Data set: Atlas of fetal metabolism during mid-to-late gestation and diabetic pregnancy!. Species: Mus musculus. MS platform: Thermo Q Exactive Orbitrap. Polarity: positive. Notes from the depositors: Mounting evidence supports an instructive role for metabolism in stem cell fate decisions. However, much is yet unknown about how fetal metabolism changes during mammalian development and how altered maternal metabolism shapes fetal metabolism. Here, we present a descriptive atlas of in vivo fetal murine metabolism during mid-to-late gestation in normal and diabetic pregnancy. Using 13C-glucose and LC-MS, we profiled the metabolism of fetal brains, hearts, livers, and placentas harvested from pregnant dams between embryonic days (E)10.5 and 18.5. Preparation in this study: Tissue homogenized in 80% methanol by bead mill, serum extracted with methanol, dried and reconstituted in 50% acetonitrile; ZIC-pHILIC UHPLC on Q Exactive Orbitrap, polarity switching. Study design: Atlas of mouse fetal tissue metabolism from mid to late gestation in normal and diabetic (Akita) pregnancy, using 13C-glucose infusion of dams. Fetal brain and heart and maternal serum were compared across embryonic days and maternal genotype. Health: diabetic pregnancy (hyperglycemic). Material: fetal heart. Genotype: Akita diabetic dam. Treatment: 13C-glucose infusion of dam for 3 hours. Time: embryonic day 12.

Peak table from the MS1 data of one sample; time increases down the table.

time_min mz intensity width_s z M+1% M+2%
1.73 119.049 1.1e6 19 - - -
1.73 280.389 1.1e6 27 - - -
1.73 272.186 1.0e6 16 - - -
1.73 507.489 8.8e5 19 - - -
1.73 266.197 7.5e5 14 - - -
1.73 214.180 7.3e5 19 - - -
1.73 249.170 6.8e5 16 - - -
1.73 207.159 6.7e5 11 - - -
1.73 199.181 6.2e5 14 - - -
1.73 255.159 5.8e5 16 - - -
1.73 562.345 5.1e5 25 2 80 -
1.73 479.458 4.4e5 14 - - -
1.73 91.287 4.4e5 24 - - -
1.73 496.305 4.0e5 11 - - -
1.73 518.318 3.9e5 27 - - -
1.73 289.201 3.7e5 19 - - -
1.73 564.360 3.7e5 17 - - -
1.73 608.386 3.4e5 11 - - -
1.73 302.269 3.4e5 30 - - -
1.77 400.343 7.0e6 22 1 26 -
1.77 496.340 4.4e6 22 1 30 -
1.77 163.133 4.2e6 16 1 11 -
1.77 251.186 3.8e6 16 1 14 -
1.77 258.279 2.9e6 19 1 15 -
1.77 186.149 2.4e6 17 - - -
1.77 524.372 1.6e6 25 1 33 -
1.77 330.264 1.4e6 25 1 25 -
1.77 520.340 1.4e6 19 - - -
1.77 544.340 1.3e6 25 1 30 -
1.77 180.160 1.2e6 14 - - -
1.77 200.165 1.2e6 19 - - -
1.77 522.357 8.6e5 19 - - -
1.77 279.094 7.4e5 22 - - -
1.77 191.128 7.0e5 11 - - -
1.77 307.238 6.5e5 19 - - -
1.77 396.311 5.9e5 16 - - -
1.77 198.149 5.8e5 19 - - -
1.77 268.212 5.8e5 14 - - -
1.77 476.307 5.5e5 14 - - -
1.77 428.374 5.4e5 22 - - -
1.77 238.121 5.3e5 19 - - -
1.77 628.383 5.3e5 30 - - -
1.77 246.170 5.1e5 19 - - -
1.77 199.133 4.7e5 19 - - -
1.77 171.102 4.6e5 28 - - -
1.77 371.327 4.4e5 11 - - -
1.77 195.138 3.6e5 28 - - -
1.77 181.122 3.5e5 19 - - -
1.77 417.155 3.3e5 28 - - -
1.77 288.273 3.2e5 14 - - -
1.82 230.248 5.6e6 17 1 15 -
1.82 171.149 4.1e6 14 - - -
1.82 372.311 2.2e6 17 1 27 -
1.82 212.165 1.8e6 19 - - -
1.82 360.202 1.3e6 14 - - -
1.82 280.209 9.9e5 36 - - -
1.82 388.254 8.7e5 11 - - -
1.82 370.295 8.4e5 17 - - -
1.82 432.281 7.1e5 11 - - -
1.82 442.353 5.3e5 17 - - -
1.82 210.149 5.2e5 14 - - -
1.82 271.178 4.7e5 19 - - -
1.82 123.081 3.8e5 14 - - -
1.82 115.076 3.5e5 19 - - -
1.82 433.150 3.4e5 14 - - -
1.86 172.133 2.1e7 19 1 9 -
1.86 241.191 1.7e7 11 1 12 -
1.86 193.144 2.6e6 11 - - -
1.86 244.191 2.5e6 11 - - -
1.86 155.107 1.8e6 19 - - -
1.86 210.170 1.4e6 11 - - -
1.86 469.176 1.4e6 11 - - -
1.86 343.296 1.2e6 14 - - -
1.86 344.228 1.2e6 11 - - -
1.86 109.102 1.1e6 25 - - -
1.86 282.153 9.4e5 8 - - -
1.86 226.180 8.7e5 11 - - -
1.86 416.337 8.6e5 17 - - -
1.86 182.154 8.3e5 19 - - -
1.86 301.285 7.3e5 14 - - -
1.86 221.165 5.9e5 14 - - -
1.86 344.280 5.9e5 17 - - -
1.86 224.165 5.6e5 14 - - -
1.86 216.196 5.2e5 17 - - -
1.86 215.128 5.0e5 17 - - -
1.86 414.321 4.4e5 19 - - -
1.86 440.337 4.4e5 17 - - -
1.86 229.144 4.3e5 17 - - -
1.91 229.191 6.3e6 11 1 14 -
1.91 221.170 4.5e6 23 2 27 -
1.91 135.102 3.3e6 11 - - -
1.91 158.118 3.2e6 23 1 9 -
1.91 190.144 2.7e6 11 - - -
1.91 170.154 1.3e6 14 - - -
1.91 188.165 1.0e6 14 - - -
1.91 285.290 1.0e6 25 - - -
1.91 434.181 8.5e5 25 - - -
1.91 232.155 5.5e5 11 - - -
1.91 230.175 5.4e5 19 - - -
1.91 450.176 5.2e5 14 - - -
1.91 384.275 4.6e5 11 - - -
1.91 388.306 4.5e5 11 - - -
1.91 441.332 4.5e5 8 - - -
1.91 111.117 4.0e5 17 - - -
1.91 141.091 3.8e5 31 - - -
1.96 192.160 4.1e8 11 1 10 -
1.96 201.160 1.9e8 8 1 10 -
1.96 302.196 1.7e7 11 1 16 -
1.96 184.134 1.4e7 8 - - -
1.96 338.052 7.7e6 8 - - -
1.96 256.131 5.0e6 8 - - -
1.96 174.149 4.3e6 11 1 9 -
1.96 256.176 2.4e6 8 - - -
1.96 156.139 2.3e6 14 - - -
1.96 215.176 1.7e6 11 - - -
1.96 239.149 1.6e6 8 - - -
1.96 88.075 1.5e6 8 - - -
1.96 449.145 1.0e6 14 - - -
1.96 142.123 8.0e5 26 - - -
1.96 202.144 6.4e5 23 - - -
1.96 228.160 6.1e5 23 - - -
1.96 216.160 5.6e5 25 - - -
1.96 244.155 5.6e5 8 - - -
1.96 274.165 4.0e5 17 - - -
1.96 226.144 3.6e5 14 - - -
1.96 186.113 3.5e5 20 - - -
2.00 200.146 9.4e6 23 - - -
2.00 199.149 2.2e6 20 1 10 -
2.00 247.167 1.4e6 12 - - -
2.00 301.128 1.3e6 14 1 15 -
2.00 260.186 7.4e5 35 - - -
2.00 192.232 5.7e5 12 - - -
2.00 481.417 5.1e5 12 - - -
2.00 204.123 4.0e5 63 - - -
2.00 302.160 3.9e5 14 - - -
2.05 187.144 4.1e6 20 - - -
2.05 114.092 2.0e6 23 1 8 -
2.05 217.172 6.3e5 23 - - -
2.05 304.261 4.5e5 32 - - -
2.05 302.246 3.6e5 27 - - -
2.05 325.321 3.3e5 63 - - -
2.10 327.337 5.5e5 39 1 20 -
2.10 146.118 3.5e5 27 - - -
2.15 198.053 9.6e6 21 1 5 1
2.15 151.097 1.0e6 27 - - -
2.15 168.123 6.1e5 30 - - -
2.15 462.298 5.2e5 18 1 17 -
2.20 181.026 6.4e6 21 1 5 -
2.20 171.113 1.5e6 228 - - -
2.20 381.298 6.0e5 73 - - -
2.20 173.129 5.8e5 27 - - -
2.20 206.139 5.2e5 33 - - -
2.25 170.118 1.5e6 61 1 11 -
2.25 222.053 4.4e5 24 - - -
2.30 208.155 1.3e6 43 1 11 -
2.30 332.331 8.5e5 43 1 34 -
2.30 298.097 7.7e5 37 1 13 -
2.35 218.175 4.9e5 40 - - -
2.35 120.056 4.7e5 19 - - -
2.40 240.144 3.9e5 46 - - -
2.45 223.118 5.3e5 46 - - -
2.51 202.180 1.1e7 38 1 11 -
2.51 244.264 1.1e6 59 1 16 -
2.51 190.108 3.4e5 68 - - -
2.56 123.056 5.1e6 28 1 6 -
2.67 153.066 5.1e5 31 1 9 7
2.77 188.128 1.9e6 59 1 10 -
2.82 210.080 3.3e5 41 1 8 18
2.92 144.982 1.2e6 94 1 4 44
2.92 158.081 4.1e5 50 1 9 -
2.97 232.155 2.0e6 53 1 13 -
2.97 176.092 1.8e6 34 1 10 3
3.13 178.108 3.8e5 37 1 9 12
3.18 134.081 4.9e6 31 1 5 1
3.39 268.104 1.8e6 44 1 12 2
3.60 220.118 1.1e7 50 1 10 1
3.60 242.100 1.0e6 47 1 9 -
3.60 200.092 3.8e5 54 1 11 -
3.66 136.062 2.9e6 35 1 6 -
3.71 144.066 3.4e5 47 1 9 -
3.76 218.139 7.4e5 47 1 25 7
3.81 210.134 3.4e6 38 1 9 2
3.81 258.170 8.1e5 19 1 14 -
3.81 215.139 3.3e5 25 1 10 -
3.87 114.067 1.2e6 35 1 5 -
3.92 164.092 6.4e5 38 1 7 4
3.92 132.066 4.5e5 50 1 7 4
3.97 158.118 8.6e5 41 1 8 -
4.02 241.155 8.4e5 117 1 13 -
4.07 166.086 1.4e7 28 - - -
4.07 167.091 3.1e6 31 1 4 1
4.07 120.081 1.6e6 28 1 8 -
4.07 184.118 1.3e6 34 1 7 -
4.07 88.076 8.3e5 9 - - -
4.13 189.074 1.1e6 38 1 7 -
4.18 137.046 7.1e5 10 - - -
4.18 265.140 4.0e5 38 1 11 -
4.23 88.076 6.7e6 16 1 5 -
4.23 137.081 5.0e6 28 1 6 1
4.23 119.071 4.1e5 28 1 6 -
4.29 154.108 1.7e6 28 1 5 -
4.34 262.165 3.7e5 41 - - -
4.39 137.046 2.6e6 32 1 7 -
4.39 104.071 9.1e5 162 - - -
4.44 234.077 8.1e5 183 - - -
4.44 86.097 6.7e5 22 - - -
4.44 362.086 5.2e5 38 1 11 -
4.44 228.098 3.5e5 35 1 11 -
4.49 144.102 2.0e6 35 1 8 -
4.49 204.157 3.2e5 38 1 11 7
4.55 204.091 6.4e5 32 1 10 7
4.55 268.141 6.1e5 32 1 13 -
4.60 121.072 2.0e6 25 1 6 -
4.60 209.092 1.2e6 29 1 11 -
4.60 162.076 6.8e5 32 - - -
4.60 204.133 5.8e5 29 1 11 -
4.60 204.116 4.5e5 38 1 10 -
4.65 204.123 7.6e7 35 1 11 7
4.65 132.102 2.0e7 41 1 0 -
4.65 133.106 1.5e6 41 1 3 -
4.76 118.072 7.2e5 32 1 6 -
4.76 86.097 6.9e5 32 1 7 -
4.81 118.053 4.0e5 29 - - -
4.87 118.073 6.9e5 29 1 6 -
4.87 219.098 3.4e5 32 1 20 15
4.92 118.087 6.9e7 32 1 0 -
4.92 248.150 6.9e6 32 1 12 3
4.92 119.090 3.9e6 32 1 2 -
4.98 118.101 6.3e5 16 1 5 -
5.03 150.059 1.4e7 29 1 0 4
5.03 133.032 9.9e5 29 1 7 5
5.03 151.062 8.7e5 26 1 3 5
5.03 118.090 4.0e5 29 - - -
5.08 134.118 4.9e6 29 1 0 -
5.08 135.121 3.3e5 29 - - -
5.13 205.098 3.7e6 25 1 12 1
5.13 188.071 1.3e6 28 - - -
5.13 118.100 3.9e5 35 - - -
5.24 138.055 1.0e6 28 1 8 -
5.24 148.061 5.8e5 28 1 7 -
5.29 132.066 4.3e5 22 1 7 -
5.29 114.055 4.1e5 28 1 6 -
5.34 350.104 1.1e6 16 1 13 4
5.34 405.143 1.1e6 16 1 17 3
5.40 244.093 1.1e6 28 1 10 -
5.40 332.147 8.9e5 19 1 13 -
5.40 434.122 7.5e5 31 1 15 5
5.40 139.050 4.2e5 28 1 6 -
5.40 112.051 3.4e5 31 1 6 -
5.45 201.053 2.1e7 25 1 6 1
5.45 401.098 4.3e6 19 1 11 3
5.45 423.079 2.5e6 25 1 12 3
5.45 304.116 1.7e6 25 1 10 2
5.45 223.034 1.7e6 34 1 5 -
5.45 166.108 1.4e6 22 1 6 -
5.45 218.079 1.2e6 25 1 5 -
5.45 444.138 5.4e5 22 1 20 5
5.45 371.158 3.3e5 28 1 14 -
5.50 148.097 7.9e5 28 1 6 -
5.55 318.131 9.6e6 19 1 11 2
5.55 616.177 7.7e5 114 1 42 10
5.55 816.223 6.7e5 28 1 47 12
5.55 72.082 4.1e5 13 1 6 -
5.60 330.131 7.4e5 19 1 12 -
5.60 329.174 4.7e5 19 1 11 -
5.65 130.087 1.5e6 22 1 7 -
5.70 378.133 7.6e5 28 1 17 4
5.70 152.057 4.0e5 28 - - -
5.76 316.116 2.4e6 16 1 11 -
5.81 116.071 8.8e7 10 1 0 -
5.86 327.158 2.2e6 28 1 14 4
5.86 116.038 6.8e5 16 1 6 -
5.86 116.063 3.4e5 22 - - -
5.92 117.074 9.6e6 9 1 7 3
5.92 116.085 1.5e6 25 1 7 -
5.92 116.067 1.2e6 19 1 5 -
5.92 116.104 1.1e6 16 1 6 -
5.97 116.071 1.5e8 16 1 0 1
5.97 117.074 9.8e6 19 1 17 3
5.97 231.134 2.6e6 22 1 12 2
5.97 70.066 8.5e5 25 1 6 -
5.97 731.240 7.8e5 25 1 49 -
6.02 170.093 1.7e6 41 1 8 -
6.02 116.058 1.6e6 22 1 6 -
6.02 138.053 5.7e5 19 - - -
6.02 116.080 3.7e5 22 - - -
6.02 116.065 3.6e5 25 1 16 -
6.02 116.077 3.6e5 28 - - -
6.07 116.067 1.1e6 28 - - -
6.07 116.088 3.7e5 22 - - -
6.12 116.058 1.2e6 28 1 9 -
6.12 122.077 7.4e5 13 - - -
6.12 146.081 5.8e5 26 1 6 5
6.12 122.095 5.5e5 13 1 9 -
6.12 122.117 4.5e5 29 - - -
6.12 122.098 3.6e5 29 1 14 -
6.18 162.113 1.3e8 13 1 9 -
6.18 122.082 1.0e8 25 1 4 1
6.18 104.071 4.8e6 35 1 4 -
6.18 182.081 2.2e6 29 1 10 -
6.18 251.141 1.5e6 19 1 10 -
6.18 116.086 7.9e5 22 - - -
6.18 273.123 4.3e5 22 - - -
6.18 250.145 4.0e5 19 - - -
6.18 133.061 3.4e5 29 - - -
6.23 333.169 7.5e6 29 1 11 4
6.23 123.079 4.1e5 29 - - -
6.28 160.133 5.9e7 22 1 8 2
6.28 122.066 1.1e6 25 - - -
6.28 162.120 8.9e5 22 - - -
6.28 122.077 6.7e5 19 - - -
6.28 162.118 6.4e5 22 - - -
6.28 162.103 4.5e5 22 - - -
6.28 162.085 3.8e5 26 - - -
6.34 146.118 3.1e6 22 1 7 -
6.34 162.090 1.4e6 22 1 9 -
6.34 162.106 1.1e6 22 - - -
6.34 162.107 8.8e5 22 - - -
6.34 164.117 8.4e5 22 1 8 -
6.34 162.167 6.2e5 22 1 7 -
6.34 163.110 5.4e5 22 - - -
6.34 160.155 5.1e5 22 1 8 8
6.34 160.127 4.0e5 19 - - -
6.34 160.128 3.5e5 29 - - -
6.34 144.063 3.5e5 29 - - -
6.34 162.093 3.4e5 22 - - -
6.34 162.122 3.2e5 22 - - -
6.39 166.053 7.2e5 22 - - -
6.39 162.057 5.5e5 13 1 10 -
6.39 160.111 4.8e5 22 1 10 -
6.39 122.095 4.0e5 19 - - -
6.44 123.085 2.5e6 16 - - -
6.44 175.108 2.2e6 23 1 8 -
6.50 162.059 3.7e5 32 - - -
6.66 118.087 1.6e6 22 - - -
6.66 247.058 6.3e5 29 - - -
6.77 205.069 1.3e6 25 1 12 6
6.82 158.154 1.5e6 25 1 9 -
6.82 168.077 8.7e5 19 1 10 -
6.87 284.134 1.0e7 22 1 23 14
6.87 290.154 3.8e6 22 1 4 2
6.87 183.087 3.3e6 12 1 13 6
6.87 210.098 1.4e6 15 1 11 10
6.87 287.144 1.1e6 22 1 24 -
6.87 200.113 9.6e5 12 1 13 10
6.87 189.107 7.6e5 12 - - -
6.87 289.151 3.9e5 22 - - -
6.87 165.076 3.6e5 12 - - -
6.92 212.095 3.0e7 28 1 7 5
6.92 198.098 6.8e6 12 1 16 8
6.92 228.108 2.9e6 15 1 15 5
6.92 282.119 1.4e6 15 1 22 5
6.92 204.118 1.4e6 12 1 3 -
6.92 180.087 1.3e6 19 1 14 7
6.92 171.113 1.0e6 202 - - -
6.92 713.068 9.4e5 15 1 11 80
6.92 142.048 9.2e5 12 - - -
6.92 258.118 7.8e5 9 - - -
6.92 711.071 7.2e5 19 1 13 -
6.92 252.108 6.6e5 15 1 29 22
6.92 201.108 5.7e5 12 1 18 24
6.92 288.139 5.5e5 15 - - -
6.92 132.066 5.1e5 19 - - -
6.92 717.062 4.5e5 15 1 6 43
6.92 194.085 3.8e5 284 1 10 10
6.92 239.139 3.8e5 54 1 14 -
6.92 709.074 3.7e5 22 1 9 -
6.92 223.082 3.7e5 12 - - -
6.92 163.060 3.5e5 15 - - -
6.97 120.066 2.4e7 15 1 4 -
6.97 203.053 1.5e6 22 1 15 8
6.97 102.056 1.4e6 12 1 4 -
6.97 233.063 1.2e6 15 1 13 4
6.97 191.103 6.9e5 15 1 7 -
6.97 74.061 4.5e5 15 - - -
7.02 263.074 7.8e5 19 1 11 -
7.02 106.087 5.1e5 12 - - -
7.02 331.153 4.0e5 12 - - -
7.02 229.119 3.6e5 48 1 11 -
7.02 209.073 3.2e5 25 - - -
7.08 234.077 8.6e5 22 1 9 15
7.08 290.135 3.3e5 22 1 17 -
7.13 280.092 3.3e6 16 1 10 -
7.13 336.088 1.1e6 19 1 9 -
7.13 362.084 6.7e5 22 1 11 -
7.13 296.066 4.2e5 16 - - -
7.19 258.110 1.3e8 22 1 9 1
7.19 133.081 2.5e6 10 - - -
7.19 383.087 9.1e5 22 1 10 -
7.19 259.108 4.4e5 22 - - -
7.19 515.214 3.7e5 13 - - -
7.19 284.107 3.4e5 22 - - -
7.24 258.066 6.9e5 28 1 8 -
7.24 258.220 5.7e5 16 - - -
7.24 343.154 3.4e5 19 - - -
7.29 90.056 1.6e7 22 1 10 6
7.29 132.067 1.1e7 22 1 6 1
7.29 133.074 2.2e6 25 - - -
7.29 104.071 6.9e5 28 - - -
7.29 143.048 4.2e5 12 - - -
